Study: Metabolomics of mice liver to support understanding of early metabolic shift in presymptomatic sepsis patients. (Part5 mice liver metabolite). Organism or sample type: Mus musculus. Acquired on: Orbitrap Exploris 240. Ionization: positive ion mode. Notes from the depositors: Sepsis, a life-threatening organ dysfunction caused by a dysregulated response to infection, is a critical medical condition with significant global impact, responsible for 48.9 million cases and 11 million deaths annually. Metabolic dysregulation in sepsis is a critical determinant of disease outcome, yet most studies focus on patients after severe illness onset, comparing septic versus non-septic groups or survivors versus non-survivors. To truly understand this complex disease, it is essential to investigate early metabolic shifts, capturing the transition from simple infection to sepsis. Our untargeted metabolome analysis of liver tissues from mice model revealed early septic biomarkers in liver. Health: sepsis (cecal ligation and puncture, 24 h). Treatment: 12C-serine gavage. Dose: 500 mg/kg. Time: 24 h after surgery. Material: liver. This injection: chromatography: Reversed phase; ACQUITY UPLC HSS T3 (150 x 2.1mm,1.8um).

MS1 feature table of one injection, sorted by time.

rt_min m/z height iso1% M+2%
10.76 440.869 7.2e4 - -
10.76 300.290 6.8e4 - -
10.76 185.154 6.6e4 - -
10.77 503.822 5.4e5 - -
10.77 661.411 4.4e5 83 -
10.77 601.471 1.8e5 - -
10.77 253.180 9.1e4 - -
10.77 319.284 8.8e4 - -
10.77 97.101 7.5e4 - -
10.77 193.122 7.1e4 - -
10.77 343.296 6.1e4 - -
10.79 85.101 7.4e4 - -
10.79 246.863 7.0e4 - -
10.79 284.267 5.9e4 - -
10.79 88.039 5.7e4 - -
10.80 556.442 5.7e5 35 -
10.80 848.517 1.6e5 - -
10.80 135.117 9.6e4 - -
10.80 244.191 8.6e4 - -
10.81 639.398 6.0e5 76 -
10.81 503.887 1.8e5 70 -
10.81 121.101 7.9e4 - -
10.81 131.070 6.1e4 - -
10.82 496.421 6.7e5 27 -
10.82 512.416 6.5e5 29 -
10.82 576.378 3.8e5 21 -
10.82 507.369 1.0e5 - -
10.82 163.075 9.2e4 - -
10.82 172.170 7.5e4 - -
10.82 326.147 6.8e4 - -
10.82 313.178 6.7e4 - -
10.82 760.464 5.6e4 - -
10.83 358.308 1.1e5 - -
10.83 649.303 7.8e4 - -
10.83 495.224 6.9e4 - -
10.83 213.160 6.7e4 - -
10.83 220.935 5.9e4 - -
10.84 434.852 9.3e4 - -
10.84 631.392 9.0e4 - -
10.84 491.309 8.6e4 - -
10.84 587.868 7.8e4 - -
10.84 518.812 7.3e4 - -
10.84 202.144 6.1e4 - -
10.84 199.133 6.0e4 - -
10.85 469.393 1.5e5 - -
10.85 98.079 9.1e4 - -
10.85 269.211 9.0e4 - -
10.85 70.065 8.4e4 - -
10.85 512.795 8.3e4 - -
10.85 716.437 7.7e4 - -
10.86 336.326 3.8e5 25 -
10.86 87.084 2.2e5 - -
10.86 716.516 1.3e5 - -
10.86 485.356 1.2e5 - -
10.86 565.855 7.6e4 - -
10.86 229.143 7.4e4 - -
10.86 415.211 6.6e4 - -
10.87 424.363 3.5e5 - -
10.87 368.425 3.3e5 - -
10.87 380.337 1.5e5 - -
10.87 579.361 8.8e4 - -
10.87 479.371 8.3e4 - -
10.87 183.138 8.0e4 - -
10.87 244.227 7.4e4 - -
10.87 113.096 6.8e4 - -
10.87 143.070 6.7e4 - -
10.87 446.802 6.7e4 - -
10.88 463.342 1.6e5 - -
10.88 397.271 6.3e4 - -
10.89 672.490 1.6e5 43 -
10.89 746.562 1.0e5 - -
10.89 257.248 6.7e4 - -
10.91 441.330 1.8e5 - -
10.91 580.416 9.7e4 - -
10.91 558.403 9.0e4 - -
10.91 602.429 8.5e4 - -
10.91 187.133 6.4e4 - -
10.92 365.303 1.1e5 - -
10.93 540.447 3.4e5 34 -
10.93 628.463 2.3e5 - -
10.93 620.404 2.0e5 - -
10.93 820.599 1.1e5 - -
10.93 246.863 6.5e4 - -
10.94 521.828 1.0e5 - -
10.94 267.231 8.7e4 - -
10.94 702.536 7.7e4 - -
10.94 215.126 7.0e4 - -
10.94 452.395 5.9e4 - -
10.95 399.359 5.1e5 29 -
10.95 397.304 1.2e5 - -
10.95 421.340 1.1e5 - -
10.95 548.452 8.5e4 - -
10.95 237.185 6.4e4 - -
10.95 564.359 6.2e4 - -
10.95 177.956 6.2e4 - -
10.96 776.574 2.1e5 - -
10.96 614.484 1.2e5 - -
10.96 287.149 8.7e4 - -
10.96 123.055 8.1e4 - -
10.96 285.298 6.7e4 - -
10.96 361.222 6.4e4 - -
10.98 468.290 1.2e5 - -
10.98 469.295 8.8e4 - -
10.98 253.142 8.1e4 - -
10.98 233.175 7.3e4 - -
10.98 472.780 7.1e4 - -
10.99 507.319 5.7e5 76 -
10.99 732.547 3.5e5 38 -
10.99 514.377 8.3e4 - -
10.99 700.426 7.2e4 - -
10.99 343.296 6.7e4 - -
10.99 637.468 6.3e4 - -
11.00 503.822 7.2e5 - -
11.00 471.796 4.3e5 - -
11.00 294.920 3.5e5 - -
11.00 470.812 2.6e5 - -
11.00 584.472 1.8e5 - -
11.00 664.428 1.0e5 - -
11.00 502.839 7.6e4 - -
11.00 131.070 7.4e4 - -
11.00 213.160 6.8e4 - -
11.02 255.232 3.8e5 - -
11.02 237.221 1.6e5 - -
11.02 492.364 8.6e4 - -
11.02 481.817 8.4e4 - -
11.02 684.203 7.1e4 - -
11.02 111.080 6.9e4 - -
11.02 139.075 6.9e4 - -
11.02 601.375 6.6e4 - -
11.02 70.073 5.9e4 - -
11.03 253.214 6.5e5 - -
11.03 688.521 4.3e5 47 -
11.03 231.232 9.3e4 - -
11.03 461.363 8.6e4 - -
11.03 144.983 7.7e4 - -
11.03 541.414 7.5e4 - -
11.03 197.154 7.4e4 - -
11.04 337.272 7.8e4 - -
11.04 246.178 7.8e4 - -
11.04 89.964 6.3e4 - -
11.05 644.494 6.2e5 32 -
11.05 485.306 3.0e5 - -
11.05 952.578 2.0e5 58 -
11.05 354.270 9.8e4 - -
11.05 587.868 7.9e4 - -
11.05 272.258 6.9e4 - -
11.06 496.384 1.9e5 - -
11.06 281.912 1.0e5 - -
11.06 103.050 6.8e4 - -
11.06 127.112 6.6e4 - -
11.06 253.946 5.8e4 - -
11.07 429.240 1.5e5 - -
11.07 708.457 1.2e5 - -
11.07 286.274 8.8e4 - -
11.07 415.211 7.4e4 - -
11.07 512.795 7.2e4 - -
11.07 98.079 6.4e4 - -
11.08 908.552 3.2e5 52 -
11.08 463.293 1.4e5 - -
11.08 522.355 1.2e5 - -
11.08 167.034 1.0e5 - -
11.08 426.325 7.3e4 - -
11.09 297.279 9.8e4 - -
11.09 109.065 7.9e4 - -
11.09 269.211 6.8e4 - -
11.10 790.589 9.9e4 - -
11.10 477.301 9.6e4 - -
11.10 174.962 6.1e4 - -
11.11 452.358 1.3e5 - -
11.11 352.321 7.9e4 - -
11.12 864.526 3.9e5 51 -
11.12 71.086 2.9e5 - -
11.12 358.368 1.9e5 - -
11.12 312.362 1.8e5 - -
11.12 85.101 8.1e4 - -
11.12 495.224 7.8e4 - -
11.12 439.381 7.2e4 - -
11.12 760.463 7.0e4 - -
11.12 532.710 6.5e4 - -
11.12 246.863 6.5e4 - -
11.12 163.075 6.2e4 - -
11.14 150.027 1.1e5 - -
11.14 422.327 9.8e4 - -
11.14 332.860 9.5e4 - -
11.14 113.132 8.7e4 - -
11.14 517.778 8.5e4 - -
11.14 183.174 7.4e4 - -
11.15 543.842 7.3e4 - -
11.15 172.170 6.3e4 - -
11.16 127.075 7.3e4 - -
11.16 472.780 6.7e4 - -
11.17 820.499 5.6e5 41 -
11.17 244.191 8.8e4 - -
11.17 139.112 7.6e4 - -
11.17 233.175 7.2e4 - -
11.17 111.080 7.1e4 - -
11.17 136.990 6.4e4 - -
11.18 292.285 3.3e5 - -
11.18 637.305 2.7e5 40 -
11.18 297.241 1.9e5 - -
11.18 407.337 1.3e5 - -
11.18 306.300 1.0e5 - -
11.18 518.812 8.5e4 - -
11.18 213.185 7.3e4 - -
11.18 249.206 7.2e4 - -
11.18 183.138 6.5e4 - -
11.19 471.795 6.3e5 - -
11.19 470.812 6.0e5 - -
11.19 294.920 5.3e5 - -
11.19 776.473 4.2e5 52 -
11.19 483.816 4.2e5 - -
11.19 659.287 3.1e5 - -
11.19 584.437 2.7e5 - -
11.19 675.261 1.2e5 - -
11.19 512.316 1.2e5 - -
11.19 187.133 8.4e4 - -
11.19 267.231 8.2e4 - -
11.19 619.528 6.6e4 - -
11.20 363.311 5.5e5 24 -
11.20 181.987 8.7e4 - -
11.20 197.154 8.3e4 - -
11.20 434.852 7.4e4 - -
11.20 123.055 7.3e4 - -
11.20 257.247 6.6e4 - -
11.20 215.126 6.5e4 - -
11.20 287.269 6.4e4 - -
11.21 591.496 6.6e4 - -
11.22 336.311 6.4e5 19 -
11.22 513.322 1.3e5 - -
11.22 326.147 8.1e4 - -
11.22 341.267 7.4e4 - -
11.22 143.070 7.0e4 - -
11.22 89.964 6.8e4 - -
11.23 540.410 2.7e5 - -
11.23 193.122 8.1e4 - -
11.23 587.868 8.1e4 - -
11.23 97.101 7.0e4 - -
11.23 225.185 5.9e4 - -
11.24 732.447 3.8e5 49 -
11.24 103.075 6.5e4 - -
11.26 600.698 7.9e4 - -
11.26 88.022 6.1e4 - -
11.26 285.298 6.0e4 - -
11.27 269.247 3.3e5 - -
11.27 556.342 1.3e5 - -
11.27 309.240 1.2e5 - -
11.27 557.348 1.1e5 - -
11.27 237.221 8.7e4 - -
11.28 209.190 7.7e4 - -
11.29 688.420 3.1e5 43 -
11.29 315.253 7.4e4 - -
11.29 337.272 6.6e4 - -
11.30 280.263 2.2e5 - -
11.30 72.044 9.4e4 - -
11.30 347.125 6.2e4 - -
11.31 699.267 3.2e5 - -
11.31 644.395 2.4e5 61 -
11.31 600.368 1.5e5 - -
11.31 701.409 1.2e5 - -
11.31 587.366 1.1e5 - -
11.31 198.185 9.0e4 - -
11.31 420.319 8.1e4 - -
11.31 527.435 7.0e4 - -
11.31 595.372 6.0e4 - -
11.31 282.204 5.9e4 - -
11.31 336.326 5.8e4 - -
11.32 349.237 1.5e5 - -
11.32 426.324 1.3e5 - -
11.32 834.613 8.3e4 - -
11.32 253.180 7.3e4 - -
11.32 483.409 6.1e4 - -
11.32 760.464 6.1e4 - -
11.33 258.214 8.8e4 - -
11.33 70.073 7.6e4 - -
11.33 183.174 7.6e4 - -
11.33 163.075 7.5e4 - -
11.34 601.373 1.2e5 - -
11.34 114.066 8.6e4 - -
11.34 267.268 7.6e4 - -
11.34 125.032 7.3e4 - -
11.34 113.096 6.5e4 - -
11.34 313.310 6.4e4 - -
11.35 495.224 8.6e4 - -
11.35 579.362 7.6e4 - -
11.35 478.368 6.9e4 - -
11.37 631.392 9.6e4 - -
11.37 277.180 7.2e4 - -
11.37 257.190 6.8e4 - -
11.37 103.075 6.4e4 - -
11.38 700.264 1.2e5 - -
11.38 467.875 1.1e5 - -
11.38 404.311 9.5e4 - -
11.38 469.296 8.8e4 - -
11.38 233.175 8.1e4 - -
11.38 249.206 7.0e4 - -
11.38 75.811 6.9e4 - -
11.38 185.154 6.2e4 - -
11.39 502.839 4.0e5 - -
11.39 746.562 3.4e5 33 -
11.39 481.818 3.0e5 - -
11.39 790.589 1.7e5 41 -
11.39 665.460 1.2e5 - -
11.39 184.133 7.7e4 - -
11.39 181.987 7.5e4 - -
11.39 564.359 7.5e4 - -
11.39 131.070 7.4e4 - -
11.39 174.962 7.2e4 - -
11.39 237.185 7.0e4 - -
11.39 415.211 6.8e4 - -
11.39 89.085 6.6e4 - -
11.39 139.075 6.2e4 - -
11.39 143.070 5.8e4 - -
11.40 289.274 2.2e5 - -
11.40 479.371 7.8e4 - -
11.40 285.206 7.3e4 - -
11.40 253.142 6.7e4 - -
11.40 152.969 6.1e4 - -
11.41 84.044 8.7e4 - -
11.41 269.211 8.0e4 - -
11.41 244.227 5.9e4 - -
11.42 702.536 4.5e5 39 -
11.42 445.288 7.6e4 - -
11.42 291.195 7.0e4 - -
11.42 529.332 6.4e4 - -
11.42 617.385 6.4e4 - -
11.43 543.842 9.2e4 - -
11.43 337.272 8.3e4 - -
11.43 153.127 8.2e4 - -
11.43 285.298 7.4e4 - -
11.43 144.983 6.6e4 - -
11.43 246.178 6.3e4 - -
11.44 565.855 6.2e4 - -
11.44 177.956 5.9e4 - -
11.45 294.920 6.7e5 - -
11.45 507.793 6.5e5 - -
11.45 658.510 6.0e5 43 -
11.45 470.812 5.6e5 - -
11.45 483.816 5.6e5 - -
11.45 521.773 5.1e5 - -
11.45 548.452 2.7e5 - -
11.45 350.947 9.1e4 - -
11.45 121.101 8.8e4 - -
11.45 557.348 8.4e4 - -
11.45 517.779 8.1e4 - -
11.45 355.285 7.9e4 - -
11.45 183.174 7.4e4 - -
11.45 573.359 6.8e4 - -
11.46 230.183 7.3e4 - -
11.46 514.377 6.9e4 - -
11.46 313.178 6.0e4 - -
11.48 206.988 6.2e4 - -
11.48 181.987 6.0e4 - -
11.49 804.489 8.7e4 - -
11.49 244.227 7.0e4 - -
11.49 136.990 6.0e4 - -
11.50 549.455 8.4e4 - -
11.50 347.125 7.6e4 - -
11.50 528.768 6.2e4 - -
11.51 624.236 7.9e4 - -
11.51 209.190 7.0e4 - -
11.51 281.211 5.9e4 - -
11.52 661.311 2.8e5 - -
11.52 469.329 9.7e4 - -
11.52 364.834 8.6e4 - -
11.52 213.160 7.4e4 - -
11.52 97.101 6.9e4 - -
11.52 440.869 6.5e4 - -
11.52 369.384 5.8e4 - -
11.52 257.248 5.6e4 - -
11.53 553.407 5.1e5 34 -
11.53 615.487 2.8e5 20 -
11.53 354.270 8.0e4 - -
11.53 513.322 7.1e4 - -
11.53 632.277 6.9e4 - -
11.53 267.231 6.7e4 - -
11.53 503.799 6.5e4 - -
11.53 233.175 6.4e4 - -
11.54 225.148 9.7e4 - -
11.54 470.350 9.4e4 - -
11.54 514.419 7.6e4 - -
11.54 336.326 7.5e4 - -
11.54 444.404 5.8e4 - -
11.55 113.096 9.3e4 - -
11.55 555.354 6.6e4 - -
11.56 600.697 8.0e4 - -
11.56 187.133 7.0e4 - -
11.56 103.050 6.6e4 - -
11.57 111.080 6.9e4 - -
11.57 313.310 6.1e4 - -
11.60 564.359 7.9e4 - -
11.60 207.159 5.8e4 - -
11.61 518.812 6.5e4 - -
11.61 143.107 6.3e4 - -
11.61 472.780 6.1e4 - -
11.61 365.303 6.1e4 - -
11.61 142.123 6.0e4 - -
11.61 230.183 5.9e4 - -
11.62 438.379 5.7e5 - -
11.62 237.185 6.8e4 - -
11.62 215.126 5.9e4 - -
